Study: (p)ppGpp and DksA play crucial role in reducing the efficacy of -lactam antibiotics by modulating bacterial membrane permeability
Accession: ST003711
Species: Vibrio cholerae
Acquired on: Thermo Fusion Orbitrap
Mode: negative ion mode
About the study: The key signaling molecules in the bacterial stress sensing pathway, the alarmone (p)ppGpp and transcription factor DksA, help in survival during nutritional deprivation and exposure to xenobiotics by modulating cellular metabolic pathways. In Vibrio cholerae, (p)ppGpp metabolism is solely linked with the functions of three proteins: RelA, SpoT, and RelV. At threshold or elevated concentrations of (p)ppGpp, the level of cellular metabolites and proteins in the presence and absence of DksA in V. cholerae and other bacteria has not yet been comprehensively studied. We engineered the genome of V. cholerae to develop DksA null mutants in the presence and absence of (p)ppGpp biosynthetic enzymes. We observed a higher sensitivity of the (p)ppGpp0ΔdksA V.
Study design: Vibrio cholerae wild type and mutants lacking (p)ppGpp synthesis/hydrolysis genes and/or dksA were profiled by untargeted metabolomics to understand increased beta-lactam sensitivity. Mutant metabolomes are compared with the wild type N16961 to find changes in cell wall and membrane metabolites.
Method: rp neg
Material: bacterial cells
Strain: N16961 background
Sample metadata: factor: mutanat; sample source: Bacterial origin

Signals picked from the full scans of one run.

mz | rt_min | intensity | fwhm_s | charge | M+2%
327.921 | 8.61 | 2.4e4 | 165 | - | -
368.890 | 8.61 | 1.9e4 | 114 | - | -
325.013 | 8.61 | 1.4e4 | 30 | - | -
413.026 | 8.61 | 1.3e4 | 66 | - | -
195.005 | 8.61 | 1.2e4 | 21 | - | -
385.880 | 8.61 | 9.8e3 | 121 | - | -
371.993 | 8.61 | 9.6e3 | 30 | - | -
453.868 | 8.61 | 9.5e3 | 101 | - | -
357.995 | 8.61 | 7.7e3 | 14 | - | -
198.923 | 8.61 | 7.6e3 | 83 | - | -
248.979 | 8.61 | 7.4e3 | 12 | - | -
432.865 | 8.61 | 7.1e3 | 21 | - | -
427.005 | 8.61 | 6.5e3 | 21 | - | -
223.000 | 8.64 | 3.4e4 | 59 | - | -
152.035 | 8.64 | 2.4e4 | 9 | - | -
174.999 | 8.64 | 1.9e4 | 23 | - | -
163.040 | 8.64 | 1.8e4 | 12 | - | -
445.032 | 8.64 | 1.5e4 | 46 | - | -
343.979 | 8.64 | 9.5e3 | 59 | - | -
334.977 | 8.64 | 9.3e3 | 12 | - | -
344.911 | 8.64 | 7.8e3 | 99 | - | -
271.001 | 8.67 | 2.7e4 | 76 | - | -
278.991 | 8.67 | 1.9e4 | 12 | - | -
459.884 | 8.67 | 1.6e4 | 101 | - | -
253.011 | 8.67 | 1.5e4 | 66 | - | -
261.017 | 8.67 | 1.3e4 | 37 | - | -
233.004 | 8.67 | 1.2e4 | 60 | - | -
402.985 | 8.67 | 1.2e4 | 55 | - | -
309.015 | 8.67 | 1.2e4 | 32 | - | -
242.986 | 8.70 | 3.7e4 | 28 | - | -
369.036 | 8.70 | 3.0e4 | 50 | - | -
257.002 | 8.70 | 2.6e4 | 44 | - | -
294.999 | 8.70 | 2.5e4 | 21 | - | -
285.017 | 8.70 | 1.4e4 | 60 | - | -
335.034 | 8.70 | 9.5e3 | 55 | - | -
284.981 | 8.70 | 8.9e3 | 71 | - | -
301.048 | 8.70 | 8.7e3 | 37 | - | -
155.010 | 8.70 | 8.1e3 | 12 | - | -
289.008 | 8.73 | 3.2e4 | 59 | - | -
339.009 | 8.73 | 3.0e4 | 43 | - | -
442.894 | 8.73 | 2.4e4 | 89 | - | -
263.012 | 8.73 | 1.8e4 | 52 | - | -
365.025 | 8.73 | 1.7e4 | 55 | - | -
599.871 | 8.73 | 8.4e3 | 112 | - | -
333.055 | 8.73 | 7.1e3 | 12 | - | -
311.013 | 8.76 | 3.4e4 | 18 | - | -
252.991 | 8.76 | 2.7e4 | 52 | - | -
255.922 | 8.76 | 2.3e4 | 137 | - | -
218.989 | 8.76 | 2.1e4 | 48 | - | -
543.213 | 8.76 | 2.0e4 | 76 | - | -
463.896 | 8.76 | 2.0e4 | 144 | - | -
202.994 | 8.76 | 1.8e4 | 57 | - | -
300.969 | 8.76 | 1.2e4 | 9 | - | -
114.990 | 8.76 | 1.0e4 | 66 | - | -
345.018 | 8.76 | 9.7e3 | 37 | - | -
393.894 | 8.76 | 8.6e3 | 75 | - | -
327.987 | 8.79 | 3.1e4 | 14 | - | -
383.015 | 8.79 | 2.9e4 | 64 | - | -
292.987 | 8.79 | 2.8e4 | 34 | - | -
269.002 | 8.79 | 2.4e4 | 62 | - | -
463.021 | 8.79 | 1.9e4 | 91 | - | -
342.003 | 8.79 | 1.2e4 | 16 | - | -
462.879 | 8.79 | 9.2e3 | 50 | - | -
386.009 | 8.79 | 8.5e3 | 28 | - | -
212.998 | 8.79 | 8.3e3 | 23 | - | -
364.878 | 8.79 | 7.6e3 | 25 | - | -
393.019 | 8.79 | 7.6e3 | 46 | - | -
354.984 | 8.82 | 3.7e4 | 39 | - | -
446.906 | 8.82 | 3.1e4 | 165 | - | -
299.919 | 8.82 | 1.6e4 | 360 | - | -
200.998 | 8.82 | 1.1e4 | 60 | - | -
313.012 | 8.82 | 9.9e3 | 60 | - | -
396.994 | 8.82 | 9.1e3 | 41 | - | -
230.900 | 8.82 | 8.7e3 | 23 | - | -
572.852 | 8.82 | 8.1e3 | 23 | - | -
214.953 | 8.82 | 7.4e3 | 138 | - | -
362.941 | 8.85 | 3.1e4 | 128 | - | -
288.992 | 8.85 | 3.0e4 | 71 | - | -
391.897 | 8.85 | 2.3e4 | 101 | - | -
267.006 | 8.85 | 2.0e4 | 57 | - | -
537.901 | 8.85 | 1.9e4 | 73 | - | -
92.928 | 8.85 | 1.5e4 | 119 | - | -
397.031 | 8.85 | 1.5e4 | 48 | - | -
224.979 | 8.85 | 1.5e4 | 11 | - | -
531.884 | 8.85 | 1.3e4 | 153 | - | -
605.888 | 8.85 | 1.1e4 | 76 | - | -
408.887 | 8.85 | 8.9e3 | 98 | - | -
459.011 | 8.85 | 8.4e3 | 44 | - | -
288.937 | 8.85 | 8.3e3 | 89 | - | -
223.097 | 8.88 | 2.9e4 | 11 | - | -
469.913 | 8.88 | 2.9e4 | 115 | - | -
371.015 | 8.88 | 2.8e4 | 69 | - | -
324.993 | 8.88 | 2.7e4 | 46 | - | -
315.007 | 8.88 | 2.7e4 | 69 | - | -
401.042 | 8.88 | 2.2e4 | 45 | - | -
327.005 | 8.88 | 2.2e4 | 25 | - | -
379.931 | 8.88 | 1.7e4 | 91 | - | -
374.014 | 8.88 | 1.7e4 | 36 | - | -
342.984 | 8.88 | 1.6e4 | 32 | - | -
351.045 | 8.88 | 1.6e4 | 41 | - | -
298.996 | 8.88 | 1.4e4 | 64 | - | -
265.011 | 8.88 | 1.3e4 | 46 | - | -
298.888 | 8.88 | 9.3e3 | 82 | - | -
595.859 | 8.88 | 8.0e3 | 14 | - | -
433.012 | 8.91 | 3.6e4 | 62 | - | -
481.012 | 8.91 | 2.1e4 | 91 | - | -
243.956 | 8.91 | 1.8e4 | 146 | - | -
352.912 | 8.91 | 1.4e4 | 44 | - | -
329.023 | 8.91 | 1.1e4 | 36 | - | -
451.022 | 8.91 | 1.1e4 | 36 | - | -
411.881 | 8.91 | 8.8e3 | 168 | - | -
401.026 | 8.91 | 8.8e3 | 20 | - | -
299.032 | 8.91 | 7.4e3 | 18 | - | -
294.954 | 8.94 | 3.3e4 | 139 | - | -
322.977 | 8.94 | 3.0e4 | 23 | - | -
287.012 | 8.94 | 2.9e4 | 46 | - | -
215.922 | 8.94 | 2.3e4 | 101 | - | -
94.995 | 8.94 | 1.9e4 | 91 | - | -
429.037 | 8.94 | 1.8e4 | 39 | - | -
317.023 | 8.94 | 1.7e4 | 57 | - | -
270.981 | 8.94 | 1.6e4 | 39 | - | -
269.022 | 8.94 | 1.5e4 | 36 | - | -
383.051 | 8.94 | 1.4e4 | 20 | - | -
424.012 | 8.94 | 1.4e4 | 28 | - | -
301.008 | 8.94 | 1.3e4 | 48 | - | -
229.009 | 8.94 | 1.3e4 | 14 | - | -
504.865 | 8.94 | 1.2e4 | 96 | - | -
297.017 | 8.94 | 1.2e4 | 52 | - | -
371.901 | 8.94 | 1.1e4 | 7 | - | -
277.011 | 8.94 | 1.1e4 | 36 | - | -
104.954 | 8.97 | 3.6e4 | 220 | - | -
343.019 | 8.97 | 2.6e4 | 39 | - | -
415.021 | 8.97 | 2.6e4 | 53 | - | -
220.984 | 8.97 | 2.2e4 | 41 | - | -
588.898 | 8.97 | 1.7e4 | 87 | - | -
316.987 | 8.97 | 1.7e4 | 57 | - | -
510.881 | 8.97 | 1.7e4 | 84 | - | -
389.025 | 8.97 | 1.4e4 | 27 | - | -
312.992 | 8.97 | 1.4e4 | 9 | - | -
257.919 | 8.97 | 1.0e4 | 85 | - | -
409.030 | 8.97 | 7.9e3 | 7 | - | -
344.996 | 9.00 | 3.1e4 | 37 | - | -
286.992 | 9.00 | 2.6e4 | 39 | - | -
380.999 | 9.00 | 2.1e4 | 52 | - | -
255.006 | 9.00 | 2.1e4 | 50 | - | -
227.011 | 9.00 | 1.9e4 | 48 | - | -
254.986 | 9.00 | 1.8e4 | 36 | - | -
349.029 | 9.00 | 1.5e4 | 52 | - | -
311.944 | 9.00 | 1.3e4 | 92 | - | -
289.028 | 9.00 | 1.2e4 | 28 | - | -
274.992 | 9.03 | 3.2e4 | 34 | - | -
303.007 | 9.03 | 3.2e4 | 68 | - | -
365.004 | 9.03 | 3.1e4 | 62 | - | -
367.020 | 9.03 | 3.0e4 | 53 | - | -
307.019 | 9.03 | 3.0e4 | 32 | - | -
348.993 | 9.03 | 2.1e4 | 62 | - | -
375.026 | 9.03 | 1.4e4 | 37 | - | -
230.989 | 9.03 | 9.0e3 | 14 | - | -
275.012 | 9.03 | 8.1e3 | 23 | - | -
221.082 | 9.06 | 2.6e4 | 7 | - | -
319.019 | 9.06 | 2.5e4 | 36 | - | -
447.027 | 9.06 | 2.2e4 | 55 | - | -
347.014 | 9.06 | 2.1e4 | 48 | - | -
403.021 | 9.06 | 1.9e4 | 66 | - | -
293.003 | 9.06 | 1.7e4 | 36 | - | -
359.993 | 9.06 | 1.7e4 | 12 | - | -
415.058 | 9.06 | 1.1e4 | 16 | - | -
396.891 | 9.06 | 1.0e4 | 92 | - | -
477.038 | 9.06 | 1.0e4 | 37 | - | -
272.997 | 9.09 | 3.5e4 | 46 | - | -
389.006 | 9.09 | 3.3e4 | 61 | - | -
335.014 | 9.09 | 3.3e4 | 64 | - | -
445.011 | 9.09 | 2.2e4 | 62 | - | -
318.998 | 9.09 | 2.1e4 | 37 | - | -
299.012 | 9.09 | 1.8e4 | 39 | - | -
353.025 | 9.09 | 1.6e4 | 59 | - | -
235.000 | 9.09 | 1.5e4 | 66 | - | -
271.018 | 9.09 | 1.4e4 | 53 | - | -
578.869 | 9.09 | 1.3e4 | 44 | - | -
527.035 | 9.09 | 1.3e4 | 39 | - | -
520.910 | 9.12 | 3.2e4 | 96 | - | -
323.909 | 9.12 | 3.0e4 | 126 | - | -
312.990 | 9.12 | 3.0e4 | 14 | - | -
162.982 | 9.12 | 2.8e4 | 11 | - | -
214.994 | 9.12 | 2.3e4 | 11 | - | -
433.048 | 9.12 | 2.3e4 | 37 | - | -
240.929 | 9.12 | 2.2e4 | 87 | - | -
292.983 | 9.12 | 1.9e4 | 28 | - | -
296.890 | 9.12 | 1.7e4 | 69 | - | -
321.014 | 9.12 | 1.6e4 | 41 | - | -
328.904 | 9.12 | 1.1e4 | 57 | - | -
258.981 | 9.15 | 3.1e4 | 32 | - | -
399.026 | 9.15 | 2.2e4 | 55 | - | -
398.990 | 9.15 | 2.0e4 | 53 | - | -
308.916 | 9.15 | 1.9e4 | 101 | - | -
366.984 | 9.15 | 1.9e4 | 57 | - | -
349.009 | 9.15 | 1.9e4 | 48 | - | -
873.491 | 9.15 | 1.1e4 | 34 | - | -
446.991 | 9.15 | 9.9e3 | 32 | - | -
331.018 | 9.15 | 9.5e3 | 20 | - | -
